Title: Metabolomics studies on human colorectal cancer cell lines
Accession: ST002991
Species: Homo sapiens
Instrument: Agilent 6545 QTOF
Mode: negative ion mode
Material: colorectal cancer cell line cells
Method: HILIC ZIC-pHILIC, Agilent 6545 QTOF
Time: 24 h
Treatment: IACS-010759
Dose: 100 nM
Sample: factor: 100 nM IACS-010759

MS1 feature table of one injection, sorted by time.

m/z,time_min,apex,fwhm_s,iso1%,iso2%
283.283,6.70,5.7e3,76,-,-
873.664,6.70,2.4e3,106,-,-
326.030,6.71,2.7e3,26,-,-
380.998,6.71,2.4e3,28,-,-
844.592,6.71,2.3e3,76,-,-
113.060,6.76,2.5e3,6,-,-
262.988,6.76,2.3e3,85,-,-
435.105,6.78,7.8e3,7,-,-
108.020,6.79,3.1e3,37,-,-
115.920,6.81,3.1e3,64,-,-
255.087,6.81,2.1e3,60,-,-
544.991,6.83,4.3e3,8,-,-
135.985,6.84,5.3e3,45,-,-
256.236,6.84,2.5e3,38,-,-
149.994,6.84,2.3e3,60,-,-
250.980,6.85,3.1e3,15,-,-
329.114,6.85,2.5e3,220,-,-
444.995,6.86,4.9e3,12,-,-
373.083,6.86,3.6e3,53,-,-
100.961,6.86,2.8e3,12,-,-
325.204,6.87,7.5e3,72,26,-
294.982,6.87,6.4e3,398,-,-
245.917,6.87,2.3e3,49,-,-
180.989,6.88,8.2e3,87,-,-
326.187,6.88,4.0e3,54,-,-
247.459,6.90,5.3e3,9,-,-
244.985,6.91,1.0e4,77,-,-
194.988,6.91,9.6e3,51,-,-
344.999,6.92,4.6e3,38,-,-
240.143,6.92,2.1e3,24,-,-
245.004,6.93,4.8e3,63,-,-
746.549,6.93,2.2e3,92,-,-
250.995,6.94,2.1e3,9,-,-
418.101,6.95,4.3e3,6,-,-
131.007,6.95,3.8e3,63,-,-
115.040,6.95,2.9e3,9,-,-
157.051,6.95,2.1e3,12,-,-
872.627,6.95,2.1e3,102,-,-
297.153,6.96,6.1e3,55,-,-
295.002,6.96,3.0e3,37,-,-
90.010,6.97,8.4e3,155,-,-
847.641,6.97,2.8e3,47,-,-
280.983,6.99,9.2e3,505,-,-
352.098,6.99,8.0e3,34,-,-
339.199,6.99,7.9e3,66,-,-
339.221,6.99,4.1e3,46,-,-
594.989,6.99,3.0e3,10,-,-
338.907,6.99,2.6e3,9,-,-
394.976,7.00,9.7e3,638,-,-
111.000,7.00,3.5e3,72,-,-
111.013,7.00,2.3e3,27,-,-
544.966,7.02,8.4e3,138,-,-
994.935,7.02,2.4e3,107,-,-
293.196,7.03,4.0e3,80,-,-
430.976,7.03,2.8e3,14,-,-
130.993,7.04,7.5e3,50,-,-
141.924,7.04,3.4e3,69,-,-
416.089,7.05,9.7e3,103,-,-
868.569,7.05,2.3e3,78,-,-
144.992,7.06,2.9e3,24,-,-
434.122,7.06,2.8e3,7,-,-
373.086,7.06,2.8e3,6,-,-
394.998,7.08,5.2e3,17,-,-
195.005,7.08,4.5e3,53,-,-
430.972,7.08,3.0e3,16,-,-
165.000,7.09,3.6e3,18,-,-
302.928,7.09,3.0e3,26,-,-
220.936,7.09,2.7e3,22,-,-
96.009,7.09,2.5e3,14,-,-
380.998,7.09,2.3e3,25,-,-
223.188,7.09,2.1e3,17,-,-
163.988,7.10,4.0e3,20,-,-
938.004,7.10,3.4e3,718,-,-
373.082,7.10,3.3e3,56,-,-
599.156,7.10,3.1e3,76,-,-
793.547,7.10,3.1e3,83,-,-
944.939,7.10,3.0e3,80,-,-
199.007,7.10,2.7e3,43,-,-
99.045,7.10,2.2e3,9,-,-
352.097,7.11,7.6e3,8,-,-
416.111,7.11,4.6e3,12,-,-
281.003,7.11,4.3e3,60,-,-
331.000,7.11,3.4e3,43,-,-
112.999,7.11,3.2e3,14,-,-
581.959,7.11,2.5e3,227,-,-
876.679,7.11,2.4e3,5,-,-
311.188,7.12,7.7e3,74,-,-
987.011,7.12,6.7e3,51,-,-
112.986,7.12,4.6e3,22,-,-
242.961,7.12,3.0e3,24,-,-
561.877,7.12,3.0e3,19,-,-
876.627,7.12,2.1e3,5,-,-
94.005,7.13,3.6e3,39,-,-
258.940,7.13,3.4e3,17,-,-
197.957,7.13,3.4e3,8,-,-
806.586,7.13,3.2e3,115,53,-
849.639,7.13,2.8e3,6,-,-
164.003,7.13,2.4e3,9,-,-
1007.001,7.13,2.4e3,241,-,-
233.040,7.13,2.2e3,9,-,-
